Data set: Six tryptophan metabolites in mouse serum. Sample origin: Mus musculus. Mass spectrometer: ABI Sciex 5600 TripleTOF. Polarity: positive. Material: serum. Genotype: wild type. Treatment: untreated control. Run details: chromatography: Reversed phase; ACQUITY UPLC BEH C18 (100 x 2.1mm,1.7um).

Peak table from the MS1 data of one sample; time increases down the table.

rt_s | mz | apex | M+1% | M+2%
732 | 413.2685 | 3.1e2 | - | -
732 | 241.8842 | 2.6e2 | - | -
732 | 279.0942 | 2.1e2 | - | -
732 | 524.3712 | 2.0e2 | - | -
734 | 409.2840 | 1.4e3 | - | -
734 | 354.2498 | 1.1e3 | - | -
734 | 489.3093 | 9.7e2 | 38 | -
734 | 249.1477 | 7.7e2 | - | -
734 | 503.3217 | 5.6e2 | - | -
734 | 395.2616 | 5.2e2 | - | -
734 | 244.1906 | 4.9e2 | - | -
734 | 563.3790 | 4.4e2 | - | -
734 | 227.0891 | 4.3e2 | - | -
734 | 133.9286 | 3.7e2 | - | -
734 | 611.4012 | 3.5e2 | - | -
734 | 345.1444 | 3.0e2 | - | -
734 | 379.2312 | 2.6e2 | - | -
734 | 437.2763 | 2.5e2 | - | -
734 | 114.9710 | 2.4e2 | - | -
734 | 470.2926 | 2.1e2 | - | -
737 | 333.2030 | 3.7e2 | - | -
737 | 360.2066 | 3.6e2 | - | -
737 | 525.3162 | 3.0e2 | - | -
737 | 380.2627 | 3.0e2 | - | -
737 | 482.3293 | 3.0e2 | - | -
737 | 324.2378 | 2.7e2 | - | -
737 | 138.9779 | 2.5e2 | - | -
737 | 663.4275 | 1.9e2 | - | -
739 | 473.3262 | 1.7e3 | 42 | 28
739 | 437.3052 | 1.1e3 | - | -
739 | 235.1687 | 1.0e3 | - | -
739 | 338.2187 | 8.1e2 | - | -
739 | 623.3214 | 6.6e2 | - | -
739 | 308.2073 | 6.1e2 | - | -
739 | 393.2995 | 5.9e2 | - | -
739 | 485.3272 | 5.5e2 | - | -
739 | 432.2668 | 4.4e2 | - | -
739 | 463.3037 | 4.3e2 | - | -
739 | 476.3025 | 4.1e2 | - | -
739 | 605.3833 | 3.7e2 | - | -
739 | 485.2843 | 3.6e2 | - | -
739 | 464.2874 | 3.3e2 | - | -
739 | 595.2827 | 2.7e2 | - | -
741 | 257.1357 | 1.2e3 | - | -
741 | 287.1487 | 1.1e3 | - | -
741 | 424.3001 | 5.5e2 | - | -
741 | 550.3146 | 5.4e2 | - | -
741 | 533.3308 | 5.4e2 | - | -
741 | 599.4343 | 5.2e2 | - | -
741 | 302.1673 | 2.8e2 | - | -
741 | 501.3811 | 2.7e2 | - | -
744 | 213.1095 | 1.9e3 | 18 | -
744 | 303.2177 | 1.8e3 | - | -
744 | 287.1503 | 6.9e2 | - | -
744 | 396.2606 | 5.5e2 | - | -
744 | 382.2781 | 3.9e2 | - | -
744 | 324.2007 | 3.6e2 | - | -
744 | 185.0786 | 3.1e2 | - | -
746 | 439.3198 | 1.8e3 | 45 | -
746 | 253.1427 | 1.8e3 | - | -
746 | 275.1255 | 1.6e3 | - | -
746 | 245.0784 | 1.3e3 | - | -
746 | 313.1620 | 8.4e2 | - | -
746 | 149.0230 | 6.6e2 | - | -
746 | 518.3176 | 4.8e2 | - | -
746 | 448.2947 | 4.8e2 | - | -
746 | 316.1816 | 3.8e2 | - | -
746 | 373.1832 | 3.3e2 | - | -
746 | 383.2052 | 2.9e2 | - | -
746 | 642.4453 | 2.1e2 | - | -
748 | 215.1254 | 1.8e3 | - | -
748 | 497.3255 | 1.2e3 | - | -
748 | 325.1993 | 9.4e2 | - | -
748 | 266.1737 | 8.8e2 | - | -
748 | 299.1459 | 7.9e2 | - | -
748 | 226.1801 | 5.7e2 | - | -
748 | 628.4323 | 5.4e2 | - | -
748 | 498.3622 | 5.2e2 | - | -
748 | 140.0678 | 4.9e2 | - | -
748 | 313.1414 | 4.9e2 | - | -
748 | 597.3827 | 4.3e2 | - | -
748 | 115.9633 | 3.9e2 | - | -
748 | 600.3262 | 3.7e2 | - | -
748 | 511.3010 | 3.7e2 | - | -
748 | 365.1972 | 3.5e2 | - | -
748 | 440.2888 | 3.1e2 | - | -
748 | 377.2314 | 3.0e2 | - | -
748 | 371.1652 | 2.3e2 | - | -
751 | 485.2346 | 1.4e3 | - | -
751 | 480.2804 | 1.4e3 | - | -
751 | 285.1311 | 1.0e3 | - | -
751 | 369.1918 | 6.3e2 | - | -
751 | 548.3547 | 6.2e2 | - | -
751 | 415.2297 | 4.6e2 | - | -
751 | 414.2705 | 4.1e2 | - | -
751 | 173.0785 | 3.6e2 | - | -
751 | 658.4782 | 3.2e2 | - | -
751 | 321.1668 | 3.0e2 | - | -
751 | 84.9594 | 2.8e2 | - | -
753 | 368.2751 | 1.2e3 | - | -
756 | 277.1778 | 1.3e3 | - | -
756 | 536.3348 | 1.2e3 | - | -
756 | 518.3249 | 4.3e2 | - | -
756 | 281.1388 | 4.0e2 | - | -
756 | 481.2902 | 3.7e2 | - | -
756 | 247.1300 | 3.6e2 | - | -
756 | 293.1369 | 2.3e2 | - | -
758 | 408.3088 | 1.5e3 | 37 | -
758 | 337.2001 | 1.2e3 | - | -
758 | 293.1728 | 5.6e2 | - | -
758 | 423.2917 | 5.2e2 | - | -
758 | 319.1901 | 4.5e2 | - | -
758 | 295.1527 | 3.3e2 | - | -
760 | 363.2143 | 9.7e2 | - | -
760 | 353.2320 | 9.3e2 | - | -
760 | 475.3441 | 8.1e2 | - | -
760 | 373.1768 | 5.3e2 | - | -
760 | 323.1831 | 5.1e2 | - | -
760 | 271.1209 | 4.1e2 | - | -
760 | 157.0835 | 3.9e2 | - | -
760 | 309.1665 | 3.6e2 | - | -
760 | 544.3423 | 3.4e2 | - | -
760 | 179.1068 | 3.2e2 | - | -
760 | 434.2353 | 3.0e2 | - | -
760 | 330.1958 | 3.0e2 | - | -
760 | 317.1722 | 2.8e2 | - | -
760 | 320.1639 | 2.7e2 | - | -
760 | 61.0394 | 2.5e2 | - | -
760 | 82.9968 | 2.3e2 | - | -
760 | 133.9292 | 2.2e2 | - | -
760 | 279.0954 | 1.9e2 | - | -
763 | 263.1633 | 1.4e3 | - | -
763 | 471.3105 | 1.1e3 | 50 | -
763 | 303.1561 | 7.8e2 | - | -
763 | 435.2770 | 5.0e2 | - | -
763 | 555.2887 | 2.7e2 | - | -
765 | 440.2780 | 7.1e2 | - | -
765 | 265.1782 | 6.6e2 | - | -
765 | 351.2380 | 5.8e2 | - | -
765 | 471.3454 | 5.7e2 | - | -
767 | 311.1851 | 1.8e3 | - | -
767 | 333.1659 | 7.2e2 | - | -
767 | 327.2141 | 6.8e2 | - | -
767 | 415.3213 | 3.4e2 | - | -
770 | 406.2919 | 5.6e2 | - | -
770 | 209.1535 | 4.7e2 | - | -
770 | 537.3347 | 4.2e2 | - | -
772 | 447.2942 | 9.7e2 | - | -
772 | 368.1506 | 9.0e2 | - | -
772 | 560.3325 | 8.3e2 | - | -
772 | 305.1731 | 8.0e2 | - | -
772 | 583.4039 | 7.5e2 | - | -
772 | 382.2808 | 6.3e2 | - | -
772 | 513.3228 | 6.2e2 | - | -
772 | 525.3008 | 5.7e2 | - | -
772 | 375.2226 | 5.4e2 | - | -
772 | 384.2957 | 5.3e2 | - | -
772 | 535.3241 | 4.7e2 | - | -
772 | 313.9053 | 4.4e2 | - | -
772 | 468.3233 | 4.2e2 | - | -
772 | 685.4713 | 3.5e2 | - | -
772 | 247.1685 | 3.0e2 | - | -
772 | 523.3520 | 2.9e2 | - | -
772 | 301.1399 | 2.8e2 | - | -
772 | 67.0216 | 2.8e2 | - | -
772 | 286.1365 | 2.6e2 | - | -
772 | 529.3753 | 2.5e2 | - | -
772 | 239.0900 | 2.2e2 | - | -
772 | 194.1179 | 2.1e2 | - | -
775 | 455.3150 | 1.6e3 | 34 | -
775 | 235.1680 | 9.3e2 | - | -
775 | 423.2377 | 5.0e2 | - | -
775 | 413.3022 | 4.4e2 | - | -
775 | 482.3288 | 3.8e2 | - | -
775 | 614.4131 | 3.3e2 | - | -
775 | 253.1804 | 3.1e2 | - | -
775 | 199.1694 | 2.6e2 | - | -
775 | 267.1939 | 2.3e2 | - | -
777 | 493.1949 | 1.7e3 | - | -
777 | 301.1621 | 1.3e3 | - | -
777 | 437.3045 | 8.1e2 | - | -
777 | 349.2011 | 7.8e2 | - | -
777 | 469.2936 | 6.3e2 | - | -
777 | 323.1483 | 6.1e2 | - | -
777 | 197.1530 | 2.6e2 | - | -
777 | 99.9689 | 2.5e2 | - | -
777 | 344.1776 | 1.8e2 | - | -
779 | 448.2938 | 1.3e3 | - | -
779 | 351.2149 | 1.2e3 | - | -
782 | 469.3291 | 7.3e2 | - | -
782 | 412.2912 | 6.5e2 | - | -
782 | 199.0939 | 6.4e2 | - | -
782 | 193.1593 | 6.3e2 | - | -
782 | 533.3282 | 5.2e2 | - | -
782 | 433.3309 | 5.0e2 | - | -
782 | 341.1591 | 4.7e2 | - | -
782 | 377.3417 | 4.4e2 | - | -
782 | 568.3361 | 3.8e2 | - | -
782 | 145.9541 | 3.8e2 | - | -
782 | 184.0582 | 3.6e2 | - | -
782 | 279.1588 | 3.3e2 | - | -
782 | 644.4563 | 3.2e2 | - | -
782 | 669.4421 | 3.0e2 | - | -
784 | 273.1671 | 1.7e3 | - | -
784 | 332.2665 | 1.4e3 | - | -
784 | 534.3197 | 1.1e3 | - | -
784 | 490.2970 | 9.7e2 | - | -
784 | 476.3010 | 7.8e2 | - | -
784 | 547.3464 | 7.2e2 | - | -
784 | 236.1649 | 6.8e2 | - | -
784 | 316.1810 | 6.3e2 | - | -
784 | 335.1261 | 6.1e2 | - | -
784 | 368.2675 | 6.1e2 | - | -
784 | 553.3612 | 6.0e2 | - | -
784 | 500.3791 | 5.9e2 | - | -
784 | 601.3339 | 5.9e2 | - | -
784 | 217.1048 | 5.1e2 | - | -
784 | 591.3699 | 5.0e2 | - | -
784 | 503.3234 | 5.0e2 | - | -
784 | 78.9987 | 4.4e2 | - | -
784 | 445.2426 | 4.2e2 | - | -
784 | 450.3281 | 3.9e2 | - | -
784 | 616.4602 | 3.0e2 | - | -
784 | 605.3850 | 3.0e2 | - | -
786 | 366.2427 | 1.2e3 | - | -
786 | 295.1901 | 8.9e2 | - | -
786 | 329.1599 | 7.5e2 | - | -
786 | 329.2319 | 6.4e2 | - | -
786 | 299.1480 | 6.4e2 | - | -
786 | 570.3900 | 6.2e2 | - | -
786 | 466.2967 | 5.9e2 | - | -
786 | 562.3548 | 4.7e2 | - | -
786 | 195.1369 | 4.1e2 | - | -
789 | 488.2997 | 1.1e3 | - | -
789 | 474.2681 | 9.2e2 | - | -
789 | 413.1934 | 9.0e2 | - | -
789 | 484.2502 | 5.5e2 | - | -
789 | 317.1754 | 5.2e2 | - | -
789 | 435.2438 | 4.7e2 | - | -
789 | 267.1961 | 3.9e2 | - | -
789 | 375.2164 | 3.1e2 | - | -
791 | 279.2318 | 1.6e3 | - | -
791 | 387.2366 | 1.4e3 | - | -
791 | 338.2319 | 1.3e3 | - | -
791 | 475.2859 | 1.2e3 | - | -
791 | 546.3193 | 1.1e3 | - | -
791 | 483.3528 | 1.1e3 | - | -
791 | 470.3319 | 9.6e2 | - | -
791 | 309.2047 | 7.4e2 | - | -
791 | 583.3238 | 7.3e2 | - | -
791 | 289.2526 | 6.5e2 | - | -
791 | 526.3648 | 6.3e2 | - | -
791 | 233.1531 | 5.8e2 | - | -
791 | 388.2475 | 5.5e2 | - | -
791 | 323.2205 | 5.3e2 | - | -
791 | 561.3338 | 5.1e2 | - | -
791 | 424.2877 | 4.5e2 | - | -
791 | 385.1852 | 4.3e2 | - | -
791 | 255.2320 | 4.3e2 | - | -
791 | 485.3479 | 3.9e2 | - | -
791 | 243.8843 | 3.5e2 | - | -
794 | 487.2972 | 2.0e3 | - | -
794 | 472.3413 | 1.8e3 | - | -
794 | 386.3264 | 1.7e3 | - | -
794 | 463.3081 | 1.3e3 | - | -
794 | 179.1428 | 1.1e3 | - | -
794 | 363.1837 | 1.0e3 | - | -
794 | 489.3054 | 9.7e2 | - | -
794 | 509.2781 | 9.3e2 | - | -
794 | 393.2307 | 8.6e2 | - | -
794 | 353.2299 | 7.1e2 | - | -
794 | 390.2560 | 4.9e2 | - | -
794 | 227.2002 | 4.3e2 | - | -
796 | 560.3364 | 5.0e2 | - | -
796 | 182.9616 | 4.7e2 | - | -
796 | 373.1872 | 3.7e2 | - | -
796 | 625.4259 | 3.0e2 | - | -
798 | 536.3335 | 1.8e3 | - | -
798 | 321.2405 | 9.0e2 | - | -
798 | 518.3183 | 9.0e2 | - | -
798 | 441.2985 | 7.3e2 | - | -
798 | 498.3260 | 6.7e2 | - | -
798 | 372.2168 | 6.5e2 | - | -
798 | 162.0757 | 5.5e2 | - | -
798 | 399.2524 | 5.4e2 | - | -
798 | 522.3535 | 5.2e2 | - | -
798 | 499.3275 | 4.7e2 | - | -
798 | 90.5067 | 3.5e2 | - | -
801 | 700.4266 | 1.7e3 | - | -
801 | 535.3340 | 1.7e3 | - | -
801 | 656.4003 | 1.3e3 | - | -
801 | 558.4191 | 7.5e2 | - | -
801 | 450.2619 | 5.9e2 | - | -
801 | 223.1693 | 5.3e2 | - | -
801 | 281.1743 | 5.1e2 | - | -
801 | 365.2627 | 3.9e2 | - | -
801 | 289.1779 | 3.0e2 | - | -
803 | 249.1836 | 1.8e3 | - | -
803 | 505.3301 | 1.2e3 | - | -
803 | 83.9966 | 1.2e3 | - | -
803 | 307.1880 | 8.7e2 | - | -
803 | 410.2792 | 7.6e2 | - | -
803 | 332.2799 | 7.6e2 | - | -
803 | 395.2629 | 7.4e2 | - | -
803 | 538.3458 | 6.4e2 | - | -
803 | 495.3134 | 6.3e2 | - | -
803 | 627.4325 | 5.4e2 | - | -
803 | 556.3683 | 4.8e2 | - | -
803 | 328.3212 | 4.7e2 | - | -
803 | 539.3475 | 4.0e2 | - | -
803 | 385.2961 | 3.9e2 | - | -
803 | 136.1117 | 3.3e2 | - | -
803 | 377.2295 | 2.7e2 | - | -
806 | 325.3579 | 1.5e3 | - | -
806 | 269.2109 | 1.5e3 | - | -
806 | 352.3210 | 1.2e3 | - | -
806 | 335.2194 | 1.1e3 | - | -
806 | 319.2247 | 8.9e2 | - | -
806 | 532.3547 | 6.0e2 | - | -
806 | 317.2112 | 5.9e2 | - | -
808 | 409.3069 | 1.1e3 | - | -
808 | 541.3930 | 8.4e2 | - | -
808 | 352.2311 | 7.7e2 | - | -
808 | 471.3403 | 7.4e2 | - | -
808 | 108.0804 | 6.3e2 | - | -
808 | 69.9929 | 5.8e2 | - | -
810 | 556.1975 | 1.2e3 | - | -
810 | 401.2154 | 8.8e2 | - | -
813 | 412.2884 | 9.7e2 | - | -
813 | 454.3008 | 9.0e2 | - | -
813 | 319.1614 | 8.7e2 | - | -
813 | 366.2973 | 8.3e2 | - | -
813 | 586.4169 | 6.2e2 | - | -
813 | 241.1049 | 6.1e2 | - | -
813 | 186.2214 | 5.8e2 | - | -
813 | 493.8579 | 5.6e2 | - | -
815 | 511.3470 | 1.8e3 | - | -
815 | 243.1195 | 1.7e3 | - | -
815 | 467.3219 | 1.6e3 | - | -
815 | 588.4128 | 1.6e3 | - | -
815 | 425.3104 | 1.4e3 | - | -
815 | 281.2473 | 1.4e3 | - | -
815 | 427.3127 | 1.3e3 | - | -
815 | 126.9618 | 1.2e3 | - | -
815 | 569.3899 | 1.2e3 | - | -
815 | 390.2966 | 1.2e3 | - | -
815 | 484.3489 | 1.1e3 | - | -
815 | 203.1429 | 1.0e3 | - | -
815 | 419.2334 | 1.0e3 | - | -
815 | 343.1732 | 1.0e3 | - | -
815 | 143.9583 | 1.0e3 | - | -
815 | 184.9861 | 8.4e2 | - | -
815 | 84.9943 | 6.8e2 | - | -
817 | 122.0959 | 1.9e3 | - | -
817 | 279.2324 | 1.8e3 | - | -
817 | 297.2419 | 1.7e3 | - | -
817 | 329.1937 | 1.7e3 | - | -
817 | 547.3489 | 1.5e3 | - | -
817 | 339.2516 | 1.2e3 | - | -
817 | 357.1882 | 9.0e2 | - | -
820 | 104.1067 | 7.7e2 | - | -
825 | 124.9640 | 2.0e3 | - | -
825 | 389.2518 | 1.9e3 | - | -
827 | 293.2009 | 1.4e3 | - | -
827 | 426.3091 | 1.4e3 | - | -
827 | 60.0442 | 7.4e2 | - | -
829 | 503.3413 | 8.2e2 | - | -
834 | 409.2809 | 2.0e3 | - | -
834 | 512.3501 | 1.6e3 | - | -
836 | 615.2555 | 2.0e3 | - | -
836 | 821.9498 | 2.0e3 | - | -
839 | 576.2567 | 1.9e3 | - | -
844 | 281.2494 | 2.0e3 | - | -
846 | 511.3485 | 1.3e3 | - | -
848 | 600.2588 | 1.9e3 | - | -
848 | 412.2907 | 1.0e3 | - | -
853 | 301.1611 | 1.9e3 | - | -
853 | 440.3195 | 1.1e3 | - | -
853 | 447.2928 | 1.1e3 | - | -
853 | 425.3123 | 1.1e3 | - | -
853 | 143.9579 | 1.1e3 | - | -
858 | 299.1462 | 1.3e3 | - | -
860 | 501.3485 | 1.7e3 | - | -
867 | 313.1680 | 1.9e3 | - | -
867 | 541.3861 | 1.5e3 | - | -
867 | 104.1076 | 1.5e3 | - | -
870 | 351.2394 | 1.2e3 | - | -
877 | 526.0126 | 1.3e3 | - | -
882 | 541.3970 | 1.8e3 | - | -
882 | 580.2823 | 1.3e3 | - | -
882 | 447.2971 | 1.1e3 | - | -
884 | 387.2365 | 1.7e3 | - | -
884 | 271.1524 | 1.6e3 | - | -
884 | 124.0866 | 1.5e3 | - | -
884 | 489.3042 | 1.5e3 | - | -
884 | 84.9942 | 1.3e3 | - | -
884 | 274.2742 | 7.3e2 | - | -
886 | 271.2639 | 1.7e3 | - | -
886 | 312.3234 | 1.2e3 | - | -
886 | 319.2273 | 7.7e2 | - | -
